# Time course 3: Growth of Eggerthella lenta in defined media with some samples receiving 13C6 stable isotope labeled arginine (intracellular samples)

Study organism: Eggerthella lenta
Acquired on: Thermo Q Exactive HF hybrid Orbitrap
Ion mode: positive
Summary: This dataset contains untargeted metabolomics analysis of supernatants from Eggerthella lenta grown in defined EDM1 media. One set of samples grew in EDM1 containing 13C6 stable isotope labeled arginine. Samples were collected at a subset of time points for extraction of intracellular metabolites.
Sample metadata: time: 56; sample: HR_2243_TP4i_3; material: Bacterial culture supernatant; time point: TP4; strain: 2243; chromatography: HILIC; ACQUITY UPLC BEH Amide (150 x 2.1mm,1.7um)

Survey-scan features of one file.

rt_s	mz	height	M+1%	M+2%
84	174.149	1.0e5	-	-
84	146.027	7.1e4	-	-
84	293.883	6.9e4	-	-
84	98.014	6.3e4	-	-
84	220.170	6.1e4	-	-
84	198.177	3.1e5	-	-
84	96.045	1.8e5	-	-
84	330.247	1.8e5	-	-
84	123.100	1.6e5	-	-
84	154.967	1.3e5	-	-
84	197.001	1.3e5	-	-
84	419.316	1.1e5	-	-
84	183.030	1.1e5	-	-
84	140.967	1.0e5	-	-
84	140.992	9.5e4	-	-
84	331.917	8.7e4	-	-
84	136.076	7.2e4	-	-
84	356.044	7.2e4	-	-
84	71.972	6.6e4	-	-
84	137.999	5.9e4	-	-
84	258.886	5.9e4	-	-
84	214.210	5.3e4	-	-
85	198.149	6.1e5	-	-
85	216.160	5.7e5	-	-
85	214.035	3.3e5	-	-
85	182.976	2.8e5	-	-
85	184.990	1.8e5	-	-
85	354.932	1.7e5	-	-
85	330.301	1.6e5	-	-
85	328.893	1.4e5	-	-
85	385.379	1.1e5	-	-
85	182.942	9.7e4	-	-
85	400.822	8.7e4	-	-
85	98.060	8.6e4	-	-
85	97.973	8.3e4	-	-
85	228.008	7.4e4	-	-
85	78.042	6.5e4	-	-
85	298.893	6.4e4	-	-
85	182.967	5.9e4	-	-
85	390.797	5.7e4	-	-
85	394.793	5.5e4	-	-
85	151.097	5.4e4	-	-
85	122.964	5.2e4	-	-
85	410.803	4.6e4	-	-
85	209.138	2.6e5	-	-
85	214.116	2.2e5	-	-
85	284.058	1.6e5	-	-
85	214.059	1.6e5	-	-
85	133.927	7.8e4	-	-
85	70.942	7.8e4	-	-
85	290.887	6.6e4	-	-
85	437.815	5.1e4	-	-
85	211.180	4.8e4	-	-
85	247.865	4.6e4	-	-
85	200.074	4.4e4	-	-
86	144.976	1.7e5	-	-
86	214.972	1.5e5	-	-
86	289.027	1.1e5	-	-
86	97.965	9.1e4	-	-
86	99.948	7.8e4	-	-
86	218.091	4.8e4	-	-
86	127.968	9.5e4	-	-
86	87.004	8.3e4	-	-
86	89.107	5.0e4	-	-
87	99.013	7.4e4	-	-
87	187.981	6.1e4	-	-
87	116.082	5.3e4	-	-
87	101.061	6.6e4	-	-
88	60.045	4.7e5	-	-
88	138.092	3.3e5	-	-
88	214.151	1.9e5	-	-
88	141.928	1.3e5	-	-
88	233.122	8.3e4	-	-
88	165.112	7.9e4	-	-
88	196.121	7.9e4	-	-
88	277.860	7.0e4	-	-
88	94.065	5.8e4	-	-
88	247.145	5.7e4	-	-
88	175.087	5.4e4	-	-
88	206.067	5.0e4	-	-
88	143.090	4.8e4	-	-
88	86.060	4.2e5	-	-
88	272.295	3.9e5	28	-
88	184.134	2.7e5	-	-
88	196.178	2.2e5	-	-
88	196.160	2.1e5	-	-
88	202.144	1.3e5	-	-
88	170.097	1.2e5	-	-
88	303.273	1.1e5	-	-
88	183.001	7.9e4	-	-
88	304.902	7.3e4	-	-
88	338.342	6.0e4	-	-
88	156.138	6.0e4	-	-
88	536.728	6.0e4	-	-
88	144.991	5.4e4	-	-
88	142.985	5.2e4	-	-
88	651.680	4.9e4	-	-
88	415.211	4.4e4	-	-
89	304.892	1.4e5	-	-
89	214.977	1.1e5	-	-
89	214.122	9.2e4	-	-
89	196.188	8.6e4	-	-
89	214.204	7.1e4	-	-
89	208.170	6.4e4	-	-
89	239.150	6.1e4	-	-
89	103.131	6.0e4	-	-
89	130.098	5.0e4	-	-
89	144.971	4.2e4	-	-
90	140.967	7.1e4	-	-
90	253.165	6.4e4	-	-
90	390.798	6.1e4	-	-
90	128.963	5.2e4	-	-
90	214.130	5.1e4	-	-
90	288.199	1.2e5	-	-
90	213.208	1.0e5	-	-
90	173.128	7.5e4	-	-
90	106.050	6.3e4	-	-
90	119.975	4.6e4	-	-
90	145.105	4.4e4	-	-
91	86.060	6.7e5	-	-
91	198.149	2.6e5	16	-
91	166.109	1.1e5	-	-
91	197.168	7.9e4	-	-
91	302.916	6.8e4	-	-
91	127.098	5.1e4	-	-
91	90.074	5.0e4	-	-
91	182.978	3.1e5	-	-
91	182.976	2.9e5	-	-
91	97.040	1.3e5	-	-
91	74.094	1.1e5	-	-
91	449.814	9.0e4	-	-
91	84.045	7.4e4	-	-
91	244.136	7.2e4	-	-
91	73.084	6.7e4	-	-
91	313.144	6.3e4	-	-
91	184.182	5.3e4	-	-
91	198.133	4.4e4	-	-
92	177.980	4.2e4	-	-
93	214.145	3.2e5	-	-
93	215.105	1.2e5	-	-
93	197.168	6.0e4	-	-
93	97.973	5.0e4	-	-
93	179.064	4.4e4	-	-
93	198.177	2.7e5	-	-
93	226.012	1.7e5	-	-
93	196.154	1.1e5	-	-
93	314.217	8.8e4	-	-
93	111.055	8.0e4	-	-
93	141.972	6.8e4	-	-
93	220.170	6.3e4	-	-
93	218.154	4.9e4	-	-
93	409.820	4.7e4	-	-
94	165.139	7.0e4	-	-
94	218.091	4.3e4	-	-
94	178.991	5.5e4	-	-
95	141.946	6.5e4	-	-
96	214.032	3.2e5	-	-
96	188.129	3.9e5	-	-
96	233.186	1.2e5	-	-
96	196.184	7.1e4	-	-
96	152.107	5.5e4	-	-
97	79.021	4.5e5	-	-
97	136.112	3.1e5	-	-
97	330.246	1.1e5	-	-
97	99.014	1.1e5	-	-
97	198.196	9.3e4	-	-
97	357.348	7.9e4	-	-
97	140.967	5.7e4	-	-
97	536.728	4.6e4	-	-
97	212.165	6.8e4	-	-
97	314.015	5.7e4	-	-
98	212.149	3.0e5	-	-
98	197.167	7.8e4	-	-
98	168.920	6.0e4	-	-
98	388.343	5.6e4	-	-
98	181.015	5.6e4	-	-
98	177.112	4.9e4	-	-
98	183.962	4.7e4	-	-
98	240.181	2.9e5	-	-
98	221.994	6.4e4	-	-
98	113.071	6.3e4	-	-
98	119.975	4.6e4	-	-
99	206.995	5.0e5	-	-
99	302.269	4.4e5	-	-
99	246.152	3.5e5	-	-
99	133.086	1.2e5	-	-
99	214.972	7.6e4	-	-
99	110.060	7.5e4	-	-
99	97.965	7.1e4	-	-
99	91.054	6.4e4	-	-
99	155.118	4.9e4	-	-
99	89.071	4.5e4	-	-
99	214.057	6.8e4	-	-
100	89.060	2.2e5	-	-
100	196.156	1.9e5	-	-
100	152.071	9.9e4	-	-
100	347.947	8.9e4	-	-
100	185.101	7.9e4	-	-
100	206.139	7.4e4	-	-
100	233.122	6.5e4	-	-
100	179.064	5.1e4	-	-
101	200.128	1.2e5	-	-
101	214.119	1.1e5	-	-
101	108.518	9.7e4	-	-
101	214.977	6.7e4	-	-
101	173.079	6.0e4	-	-
101	302.215	5.4e4	-	-
101	168.123	3.5e5	-	-
101	183.985	1.5e5	-	-
101	137.999	4.3e4	-	-
102	184.097	6.6e5	-	-
102	92.037	2.8e5	-	-
102	140.967	7.5e4	-	-
102	124.076	7.4e4	-	-
102	345.232	5.4e4	-	-
102	178.035	4.6e4	-	-
102	312.363	1.5e5	-	-
102	201.976	5.8e4	-	-
102	313.906	4.3e4	-	-
103	332.316	6.2e5	25	-
103	125.071	2.3e5	-	-
103	341.924	1.9e5	-	-
103	184.989	1.3e5	-	-
103	144.976	1.2e5	-	-
103	316.321	1.1e5	-	-
103	99.969	9.1e4	-	-
103	184.540	7.6e4	-	-
103	183.031	7.3e4	-	-
103	165.139	5.3e4	-	-
103	99.055	4.7e4	-	-
103	89.107	4.6e4	-	-
103	218.154	4.5e4	-	-
103	182.154	4.2e4	-	-
103	96.961	1.7e5	-	-
103	174.128	1.0e5	-	-
103	214.128	7.0e4	-	-
103	90.507	6.0e4	-	-
103	114.935	5.2e4	-	-
103	131.163	5.1e4	-	-
103	129.102	4.9e4	-	-
103	100.039	4.5e4	-	-
104	214.060	1.1e5	-	-
104	214.116	1.2e5	-	-
104	214.053	8.0e4	-	-
105	214.030	2.6e5	-	-
105	233.122	6.3e4	-	-
105	159.027	5.1e4	-	-
106	241.999	2.9e5	-	-
106	156.102	2.4e5	-	-
106	96.972	1.9e5	-	-
106	174.113	1.4e5	-	-
106	93.045	5.6e5	-	-
106	283.176	3.2e5	-	-
106	140.047	1.8e5	-	-
106	243.997	1.4e5	-	-
106	214.151	1.2e5	-	-
106	228.232	5.7e4	-	-
106	394.353	5.2e4	-	-
107	144.976	1.1e5	-	-
107	122.037	1.0e5	-	-
107	146.060	9.8e4	-	-
107	337.121	4.2e4	-	-
107	96.961	1.5e5	-	-
107	99.092	8.4e4	-	-
107	197.167	8.2e4	-	-
107	357.824	5.9e4	-	-
107	154.123	5.4e4	-	-
107	146.955	4.9e4	-	-
108	87.004	6.7e4	-	-
108	248.129	6.5e4	-	-
108	215.105	1.2e5	-	-
108	183.031	8.8e4	-	-
108	99.014	7.7e4	-	-
108	206.067	5.7e4	-	-
108	98.014	5.3e4	-	-
108	109.023	5.2e4	-	-
108	105.070	4.3e4	-	-
109	159.113	3.8e5	-	-
109	214.148	3.1e5	-	-
109	298.134	1.0e5	-	-
109	106.050	4.7e4	-	-
110	344.228	4.2e5	17	-
110	350.910	7.1e4	-	-
110	234.115	5.1e4	-	-
110	139.993	4.5e4	-	-
110	214.070	4.2e5	-	-
110	214.112	3.2e5	-	-
110	250.985	1.2e5	-	-
110	141.971	8.9e4	-	-
110	182.969	8.6e4	-	-
110	221.011	7.9e4	-	-
110	194.118	7.5e4	-	-
110	144.992	5.0e4	-	-
110	219.048	5.0e4	-	-
110	404.817	4.3e4	-	-
111	92.089	3.2e5	-	-
111	100.932	3.1e5	-	-
111	198.177	2.4e5	-	-
111	75.063	8.2e4	-	-
111	214.131	7.9e4	-	-
111	217.098	6.7e4	-	-
111	99.014	6.1e4	-	-
111	389.258	6.0e4	-	-
111	209.946	5.3e4	-	-
111	309.895	5.0e4	-	-
111	320.884	4.7e4	-	-
111	99.055	4.2e4	-	-
112	141.953	2.7e5	-	-
113	258.279	1.1e5	-	-
113	100.077	5.0e4	-	-
113	114.935	4.2e4	-	-
113	388.255	2.5e5	-	-
113	99.014	9.2e4	-	-
113	200.237	8.9e4	-	-
113	182.941	7.9e4	-	-
113	355.877	6.6e4	-	-
113	179.064	4.6e4	-	-
114	77.039	6.4e5	-	-
114	142.991	3.6e5	-	-
114	196.162	2.8e5	-	-
114	198.177	2.6e5	-	-
114	196.159	2.4e5	-	-
114	144.976	1.2e5	-	-
114	214.060	1.1e5	-	-
114	141.969	9.1e4	-	-
114	141.929	8.6e4	-	-
114	97.965	5.9e4	-	-
114	122.476	5.7e4	-	-
114	125.090	4.3e4	-	-
114	215.105	1.2e5	-	-
114	214.053	9.3e4	-	-
114	141.988	7.7e4	-	-
114	107.073	7.6e4	-	-
114	183.001	7.1e4	-	-
115	197.002	7.8e4	-	-
115	74.099	6.7e4	-	-
115	99.948	5.7e4	-	-
115	184.540	5.6e4	-	-
115	165.139	4.5e4	-	-
115	394.353	4.2e4	-	-
115	432.281	1.8e5	-	-
115	96.961	1.4e5	-	-
115	110.060	5.3e4	-	-
117	140.967	7.0e4	-	-
117	281.295	6.4e4	-	-
117	221.994	5.7e4	-	-
117	118.068	5.3e4	-	-
117	77.062	4.2e4	-	-
117	230.248	5.5e5	19	-
117	213.208	1.0e5	-	-
117	143.154	4.6e4	-	-
118	246.152	3.9e5	14	-
118	141.953	2.8e5	-	-
118	180.102	2.4e5	-	-
118	183.985	1.5e5	-	-
118	329.317	1.3e5	-	-
118	184.989	1.3e5	-	-
118	476.307	9.7e4	-	-
118	196.119	7.8e4	-	-
118	208.154	7.2e4	-	-
118	206.067	5.4e4	-	-
118	438.379	4.7e4	-	-
118	71.972	4.5e4	-	-
118	227.176	1.5e5	-	-
118	115.964	1.5e5	-	-
118	197.169	7.3e4	-	-
118	115.095	5.5e4	-	-
118	309.895	5.4e4	-	-
118	183.032	5.3e4	-	-
118	122.964	5.0e4	-	-
118	97.973	4.9e4	-	-
118	299.306	4.2e4	-	-
119	198.177	3.3e5	-	-
119	182.977	2.7e5	-	-
119	196.180	2.1e5	-	-
119	99.014	1.1e5	-	-
119	141.990	8.2e4	-	-
119	198.195	7.7e4	-	-
119	217.098	5.7e4	-	-
119	277.860	5.5e4	-	-
119	272.903	5.5e4	-	-
119	200.075	4.2e4	-	-
119	214.149	2.7e5	-	-
119	215.105	1.0e5	-	-
119	370.368	7.5e4	-	-
119	196.153	6.6e4	-	-
119	218.154	6.3e4	-	-
119	113.071	6.0e4	-	-
119	78.042	6.0e4	-	-
119	208.170	5.8e4	-	-
119	302.916	4.8e4	-	-
120	214.119	7.3e4	-	-
121	214.144	2.6e5	-	-
121	144.977	1.3e5	-	-
121	330.301	1.2e5	-	-
121	214.052	7.3e4	-	-
121	140.967	6.4e4	-	-
121	91.054	5.5e4	-	-
121	144.081	4.3e4	-	-
122	141.953	2.4e5	-	-
